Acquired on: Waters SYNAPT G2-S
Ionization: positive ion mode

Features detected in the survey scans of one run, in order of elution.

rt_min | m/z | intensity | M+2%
12.77 | 182.663 | 6.6e2 | -
12.77 | 115.798 | 5.8e2 | -
12.77 | 182.426 | 5.4e2 | -
12.80 | 759.223 | 1.3e3 | -
12.80 | 114.057 | 5.5e2 | -
12.83 | 115.301 | 2.4e3 | -
12.83 | 115.636 | 2.4e3 | -
12.83 | 115.889 | 2.2e3 | -
12.83 | 115.337 | 2.2e3 | -
12.83 | 114.145 | 2.0e3 | -
12.83 | 115.391 | 1.9e3 | -
12.83 | 115.739 | 1.9e3 | -
12.83 | 115.818 | 1.5e3 | -
12.83 | 115.896 | 8.4e2 | -
12.83 | 182.755 | 6.7e2 | -
12.85 | 810.372 | 7.5e2 | -
12.85 | 180.362 | 6.2e2 | -
12.87 | 182.583 | 7.3e2 | -
12.87 | 115.422 | 5.5e2 | -
12.87 | 114.114 | 5.4e2 | -
12.87 | 115.291 | 5.0e2 | -
12.87 | 114.086 | 4.8e2 | -
12.89 | 182.808 | 6.7e2 | -
12.90 | 182.127 | 5.7e2 | -
12.93 | 115.762 | 9.0e2 | -
12.93 | 182.821 | 8.7e2 | -
12.93 | 115.294 | 8.2e2 | -
12.93 | 115.718 | 5.7e2 | -
12.93 | 115.878 | 5.6e2 | -
12.93 | 155.070 | 5.1e2 | -
12.93 | 182.089 | 4.9e2 | -
12.93 | 811.374 | 4.7e2 | -
12.95 | 115.348 | 5.9e2 | -
12.95 | 114.005 | 5.4e2 | -
12.95 | 552.263 | 5.0e2 | -
12.95 | 283.129 | 4.9e2 | -
12.95 | 114.068 | 4.6e2 | -
12.95 | 213.073 | 4.4e2 | -
12.95 | 182.602 | 4.3e2 | -
12.97 | 182.511 | 7.0e2 | -
12.97 | 115.771 | 6.7e2 | -
12.97 | 114.054 | 6.4e2 | -
12.97 | 182.772 | 5.8e2 | -
12.97 | 182.620 | 5.8e2 | -
12.97 | 115.647 | 5.3e2 | -
12.97 | 659.226 | 4.6e2 | -
12.98 | 115.730 | 1.3e3 | -
12.98 | 115.872 | 9.1e2 | -
12.98 | 182.609 | 7.5e2 | -
12.98 | 115.697 | 6.4e2 | -
13.00 | 182.814 | 8.4e2 | -
13.00 | 182.576 | 6.3e2 | -
13.00 | 115.285 | 6.2e2 | -
13.00 | 115.942 | 4.9e2 | -
13.00 | 182.540 | 4.7e2 | -
13.00 | 535.237 | 4.7e2 | -
13.02 | 182.782 | 8.5e2 | -
13.02 | 115.714 | 8.5e2 | -
13.02 | 115.865 | 5.9e2 | -
13.02 | 182.858 | 5.3e2 | -
13.02 | 182.058 | 4.5e2 | -
13.03 | 115.691 | 8.8e2 | -
13.03 | 115.232 | 5.6e2 | -
13.03 | 115.888 | 5.3e2 | -
13.05 | 115.791 | 9.6e2 | -
13.05 | 573.192 | 8.2e2 | -
13.05 | 300.113 | 6.3e2 | -
13.07 | 115.661 | 9.9e2 | -
13.07 | 115.805 | 8.0e2 | -
13.07 | 115.362 | 7.3e2 | -
13.07 | 182.560 | 6.1e2 | -
13.07 | 115.747 | 5.8e2 | -
13.07 | 115.613 | 5.4e2 | -
13.07 | 118.325 | 5.1e2 | -
13.09 | 182.730 | 8.2e2 | -
13.09 | 182.824 | 7.6e2 | -
13.09 | 115.330 | 6.1e2 | -
13.09 | 659.229 | 5.9e2 | -
13.09 | 115.393 | 5.3e2 | -
13.10 | 182.760 | 7.9e2 | -
13.10 | 557.218 | 6.6e2 | -
13.10 | 115.640 | 6.4e2 | -
13.10 | 113.989 | 5.5e2 | -
13.10 | 182.705 | 5.3e2 | -
13.10 | 182.843 | 5.2e2 | -
13.10 | 182.663 | 5.1e2 | -
13.12 | 724.334 | 1.0e3 | -
13.12 | 115.685 | 8.6e2 | -
13.12 | 115.315 | 5.4e2 | -
13.12 | 259.117 | 5.1e2 | -
13.12 | 449.200 | 4.8e2 | -
13.12 | 115.271 | 4.7e2 | -
13.14 | 638.299 | 8.2e2 | -
13.14 | 115.795 | 7.9e2 | -
13.14 | 831.302 | 5.5e2 | -
13.14 | 115.920 | 5.4e2 | -
13.14 | 182.511 | 5.3e2 | -
13.14 | 182.721 | 5.1e2 | -
13.14 | 115.851 | 5.1e2 | -
13.14 | 363.163 | 4.7e2 | -
13.14 | 182.191 | 4.7e2 | -
13.15 | 115.832 | 1.0e3 | -
13.15 | 745.263 | 5.9e2 | -
13.15 | 115.455 | 5.7e2 | -
13.15 | 114.111 | 5.2e2 | -
13.15 | 115.299 | 4.6e2 | -
13.17 | 182.588 | 5.9e2 | -
13.17 | 182.694 | 5.5e2 | -
13.17 | 115.882 | 4.8e2 | -
13.20 | 182.081 | 6.1e2 | -
13.20 | 115.907 | 5.1e2 | -
13.22 | 182.711 | 7.7e2 | -
13.23 | 426.736 | 9.3e2 | -
13.23 | 115.342 | 8.1e2 | -
13.23 | 182.746 | 7.3e2 | -
13.23 | 115.647 | 7.0e2 | -
13.23 | 182.620 | 6.5e2 | -
13.23 | 182.639 | 5.8e2 | -
13.25 | 115.709 | 8.2e2 | -
13.25 | 182.607 | 6.5e2 | -
13.25 | 115.353 | 5.3e2 | -
13.25 | 115.378 | 4.8e2 | -
13.25 | 118.252 | 4.7e2 | -
13.27 | 115.744 | 7.2e2 | -
13.32 | 115.699 | 6.4e2 | -
13.32 | 316.086 | 4.9e2 | -
13.34 | 115.760 | 7.4e2 | -
13.34 | 115.822 | 5.4e2 | -
13.35 | 115.704 | 6.5e2 | -
13.35 | 115.361 | 5.5e2 | -
13.35 | 115.740 | 4.9e2 | -
13.35 | 115.851 | 4.7e2 | -
13.37 | 115.807 | 6.9e2 | -
13.39 | 182.797 | 5.7e2 | -
13.41 | 115.873 | 6.3e2 | -
13.42 | 115.847 | 7.4e2 | -
13.42 | 115.912 | 6.2e2 | -
13.42 | 115.368 | 6.1e2 | -
13.42 | 115.732 | 5.9e2 | -
13.44 | 115.700 | 7.6e2 | -
13.44 | 115.715 | 5.8e2 | -
13.44 | 115.689 | 5.2e2 | -
13.44 | 182.719 | 5.2e2 | -
13.44 | 182.669 | 5.0e2 | -
13.44 | 189.178 | 4.5e2 | -
13.47 | 115.823 | 5.4e2 | -
13.47 | 182.749 | 4.7e2 | -
13.50 | 182.114 | 6.1e2 | -
13.50 | 115.653 | 5.5e2 | -
13.50 | 115.670 | 5.0e2 | -
13.50 | 115.753 | 4.7e2 | -
13.50 | 115.736 | 4.4e2 | -
13.54 | 760.225 | 4.4e2 | -
13.57 | 832.229 | 8.8e2 | -
13.57 | 115.727 | 6.3e2 | -
13.57 | 182.656 | 5.1e2 | -
13.57 | 115.819 | 4.8e2 | -
13.57 | 120.686 | 4.7e2 | -
13.59 | 182.807 | 4.8e2 | -
13.61 | 115.815 | 5.5e2 | -
13.61 | 182.792 | 4.3e2 | -
13.62 | 471.181 | 8.3e2 | -
13.62 | 115.672 | 5.4e2 | -
13.62 | 182.702 | 4.9e2 | -
13.62 | 115.678 | 4.7e2 | -
13.64 | 182.620 | 4.8e2 | -
13.66 | 115.640 | 4.7e2 | -
13.71 | 115.350 | 5.7e2 | -
13.74 | 487.155 | 1.0e3 | -
13.75 | 659.229 | 7.7e2 | -
13.75 | 643.255 | 5.0e2 | -
13.75 | 762.207 | 4.4e2 | -
13.77 | 315.083 | 2.1e3 | -
13.77 | 126.055 | 7.4e2 | -
13.79 | 401.119 | 1.7e3 | 15
13.79 | 385.145 | 1.4e3 | -
13.79 | 299.148 | 9.3e2 | -
13.79 | 283.127 | 7.8e2 | -
13.79 | 359.122 | 4.9e2 | -
13.81 | 254.101 | 9.9e2 | -
13.81 | 729.290 | 6.7e2 | -
13.81 | 831.299 | 5.3e2 | -
13.82 | 136.062 | 1.8e3 | -
13.84 | 226.107 | 2.2e3 | -
13.84 | 375.097 | 6.5e2 | -
13.84 | 268.103 | 5.7e2 | -
13.84 | 213.072 | 5.6e2 | -
13.84 | 156.065 | 4.8e2 | -
13.89 | 687.198 | 1.9e3 | -
13.89 | 100.076 | 1.3e3 | -
13.91 | 362.368 | 1.3e3 | -
13.93 | 252.109 | 5.4e2 | -
13.93 | 779.148 | 5.3e2 | -
13.96 | 388.391 | 6.3e2 | -
14.11 | 837.224 | 6.2e2 | -
14.13 | 355.069 | 1.9e3 | -
14.16 | 207.031 | 4.7e2 | -
14.18 | 282.051 | 4.8e2 | -
14.19 | 171.149 | 1.3e3 | -
14.19 | 422.471 | 4.8e2 | -
14.23 | 613.179 | 7.9e2 | -
14.23 | 542.566 | 4.7e2 | -
14.29 | 341.017 | 1.2e3 | -
14.29 | 343.015 | 4.8e2 | -
14.31 | 207.032 | 5.9e2 | -
14.31 | 357.067 | 5.4e2 | -
14.34 | 281.050 | 1.8e3 | -
14.34 | 326.965 | 9.8e2 | -
14.34 | 266.999 | 6.3e2 | -
14.34 | 416.035 | 4.7e2 | -
14.38 | 809.739 | 4.8e2 | -
14.39 | 415.035 | 1.2e3 | -
14.39 | 836.240 | 8.0e2 | -
14.39 | 782.719 | 4.8e2 | -
14.41 | 794.714 | 5.7e2 | -
14.41 | 268.977 | 5.6e2 | -
14.41 | 834.744 | 5.2e2 | -
14.43 | 570.595 | 1.4e3 | -
14.45 | 537.165 | 6.7e2 | -
14.45 | 822.746 | 6.6e2 | -
14.48 | 665.580 | 8.3e2 | -
14.48 | 796.734 | 7.1e2 | -
14.48 | 429.087 | 7.1e2 | -
14.48 | 523.599 | 6.7e2 | -
14.48 | 843.681 | 5.5e2 | 61
14.48 | 820.737 | 5.2e2 | -
14.50 | 808.735 | 6.8e2 | -
14.50 | 400.982 | 5.7e2 | -
14.51 | 356.069 | 8.5e2 | -
14.51 | 794.722 | 5.5e2 | -
14.51 | 823.753 | 5.1e2 | -
14.51 | 848.769 | 4.9e2 | -
14.54 | 810.750 | 9.0e2 | -
14.54 | 836.767 | 5.3e2 | -
14.54 | 845.692 | 4.8e2 | -
14.54 | 781.146 | 4.4e2 | -
14.59 | 824.763 | 5.2e2 | -
14.61 | 522.594 | 1.2e3 | -
14.70 | 614.177 | 5.6e2 | -
14.70 | 763.217 | 4.9e2 | -
14.81 | 689.197 | 5.4e2 | -
14.81 | 836.221 | 5.0e2 | -
14.86 | 285.333 | 4.9e2 | -
14.95 | 401.215 | 4.9e2 | -
14.98 | 528.511 | 4.9e2 | -
15.00 | 503.105 | 5.7e2 | -
15.02 | 763.215 | 4.6e2 | -
15.13 | 763.214 | 6.7e2 | -
15.17 | 780.150 | 5.3e2 | -
15.22 | 423.197 | 9.0e2 | -
15.22 | 614.185 | 5.6e2 | -
15.23 | 837.234 | 5.9e2 | -
15.25 | 779.149 | 8.4e2 | -
15.25 | 503.105 | 5.4e2 | -
15.25 | 706.127 | 4.9e2 | -
15.30 | 150.112 | 4.7e2 | -
15.40 | 780.144 | 4.7e2 | -
15.40 | 402.406 | 4.5e2 | -
15.49 | 207.031 | 5.2e2 | -
15.59 | 780.147 | 6.3e2 | -
15.72 | 705.126 | 7.3e2 | -
15.75 | 389.394 | 5.9e2 | -
15.75 | 258.278 | 4.6e2 | -
15.82 | 689.195 | 5.8e2 | -
15.89 | 230.247 | 8.7e2 | -
15.92 | 169.133 | 7.4e2 | -
15.92 | 269.302 | 6.5e2 | -
15.94 | 124.087 | 7.1e2 | -
15.95 | 326.377 | 1.0e3 | -
15.95 | 241.271 | 7.9e2 | -
15.95 | 194.154 | 5.7e2 | -
15.97 | 781.146 | 8.0e2 | -
15.97 | 503.109 | 5.8e2 | -
15.97 | 422.470 | 4.5e2 | -
15.97 | 474.464 | 4.4e2 | -
15.99 | 689.200 | 5.5e2 | -
15.99 | 357.068 | 4.4e2 | -
16.01 | 488.508 | 4.9e2 | -
16.02 | 570.595 | 5.4e2 | -
16.02 | 416.035 | 4.6e2 | -
16.07 | 689.190 | 4.9e2 | -
16.07 | 209.153 | 4.3e2 | -
16.09 | 487.505 | 1.8e3 | -
16.11 | 538.162 | 1.0e3 | -
16.13 | 439.171 | 9.2e2 | -
16.13 | 285.334 | 8.7e2 | -
16.13 | 282.051 | 5.8e2 | -
16.15 | 182.190 | 6.4e2 | -
16.17 | 763.222 | 4.9e2 | -
16.29 | 801.248 | 5.4e2 | -
16.31 | 705.136 | 7.4e2 | -
16.31 | 357.065 | 4.6e2 | -
16.36 | 539.161 | 4.9e2 | -
16.38 | 537.158 | 8.4e2 | -
16.39 | 688.197 | 1.6e3 | -
16.42 | 402.408 | 6.2e2 | -
16.47 | 536.163 | 2.4e3 | -
16.47 | 335.340 | 4.7e2 | -
16.56 | 282.052 | 4.9e2 | -
16.66 | 389.396 | 6.4e2 | -
16.66 | 538.154 | 4.3e2 | -
16.69 | 613.180 | 1.8e3 | -
16.71 | 530.527 | 5.2e2 | -
16.74 | 258.279 | 6.0e2 | -
16.78 | 209.153 | 5.1e2 | -
16.79 | 665.582 | 4.4e2 | -
16.81 | 226.180 | 7.1e2 | -
16.81 | 522.599 | 4.4e2 | -
16.83 | 422.470 | 4.6e2 | -
16.90 | 522.592 | 5.4e2 | -
16.93 | 762.216 | 1.5e3 | -
16.93 | 537.164 | 1.3e3 | -
16.93 | 416.036 | 4.5e2 | -
17.01 | 401.215 | 5.0e2 | -
17.03 | 631.110 | 1.1e3 | -
17.10 | 279.093 | 7.5e2 | -
17.11 | 801.249 | 6.8e2 | -
17.17 | 570.595 | 7.2e2 | -
17.20 | 528.511 | 4.8e2 | -
17.23 | 269.303 | 7.7e2 | -
17.26 | 802.248 | 4.8e2 | -
17.28 | 837.228 | 4.5e2 | -
17.30 | 633.105 | 6.3e2 | -
17.33 | 782.148 | 6.7e2 | -
17.37 | 356.069 | 6.1e2 | -
17.38 | 375.097 | 4.3e2 | -
17.38 | 634.112 | 4.3e2 | -
17.45 | 522.593 | 4.6e2 | -
17.47 | 111.092 | 5.4e2 | -
17.50 | 614.178 | 8.5e2 | -
17.50 | 401.219 | 4.3e2 | -
17.53 | 130.159 | 9.3e2 | -
17.55 | 631.111 | 1.3e3 | -
17.60 | 366.408 | 6.0e2 | -
17.62 | 800.246 | 1.9e3 | -
17.63 | 422.469 | 5.1e2 | -
17.65 | 530.532 | 5.0e2 | -
17.67 | 460.476 | 5.7e2 | -
17.69 | 801.244 | 1.6e3 | 25
17.69 | 281.089 | 6.5e2 | -
17.70 | 139.915 | 6.4e2 | -
17.70 | 363.370 | 4.3e2 | -
17.72 | 241.273 | 6.5e2 | -
17.77 | 169.133 | 4.6e2 | -
17.80 | 178.874 | 8.1e2 | -
17.80 | 530.527 | 4.9e2 | -
17.85 | 633.112 | 6.9e2 | -
17.85 | 782.151 | 6.4e2 | -
17.90 | 516.540 | 6.4e2 | -
17.97 | 326.377 | 9.2e2 | -
17.99 | 762.217 | 8.7e2 | -
18.01 | 707.129 | 1.8e3 | -
18.10 | 613.182 | 1.1e3 | -
18.10 | 160.901 | 1.0e3 | -
18.10 | 633.110 | 7.5e2 | -
18.12 | 708.129 | 8.1e2 | -
18.16 | 781.147 | 1.8e3 | -
18.16 | 144.033 | 4.5e2 | -
18.21 | 688.189 | 4.3e2 | -
18.22 | 706.131 | 2.2e3 | -
18.22 | 285.333 | 6.4e2 | -
18.26 | 439.172 | 1.0e3 | -
18.26 | 402.409 | 6.1e2 | -
18.30 | 488.509 | 4.4e2 | -
18.32 | 835.243 | 8.8e2 | -
18.34 | 709.127 | 4.7e2 | -
18.41 | 188.176 | 4.5e2 | -
18.42 | 782.152 | 7.3e2 | -
18.44 | 225.011 | 4.9e2 | -
18.46 | 782.147 | 1.1e3 | 29
18.57 | 285.334 | 7.7e2 | -
18.57 | 688.187 | 4.8e2 | -
18.62 | 781.147 | 1.9e3 | -
18.64 | 780.149 | 1.9e3 | -
18.64 | 762.219 | 6.2e2 | -
18.66 | 278.951 | 7.5e2 | -
18.74 | 125.025 | 8.5e2 | -
18.74 | 114.893 | 5.3e2 | -
18.76 | 112.896 | 1.1e3 | -
18.76 | 631.112 | 9.3e2 | -
18.80 | 502.497 | 4.5e2 | -
18.81 | 708.130 | 7.8e2 | -
18.81 | 802.238 | 6.4e2 | -
18.84 | 516.540 | 6.3e2 | -
18.88 | 836.241 | 6.6e2 | -
18.91 | 801.247 | 1.1e3 | -
19.00 | 801.236 | 7.4e2 | -
19.03 | 143.031 | 2.2e3 | -
19.06 | 143.042 | 5.1e2 | -
19.06 | 376.358 | 4.4e2 | -
19.13 | 101.009 | 6.0e2 | -
19.14 | 763.214 | 4.5e2 | -
19.16 | 144.032 | 7.6e2 | -
19.16 | 226.010 | 5.3e2 | -
19.18 | 225.009 | 1.4e3 | -
19.18 | 125.026 | 1.1e3 | -
19.18 | 782.156 | 4.5e2 | -
19.21 | 402.410 | 4.4e2 | -
19.23 | 227.008 | 4.5e2 | -
19.25 | 762.224 | 8.4e2 | -
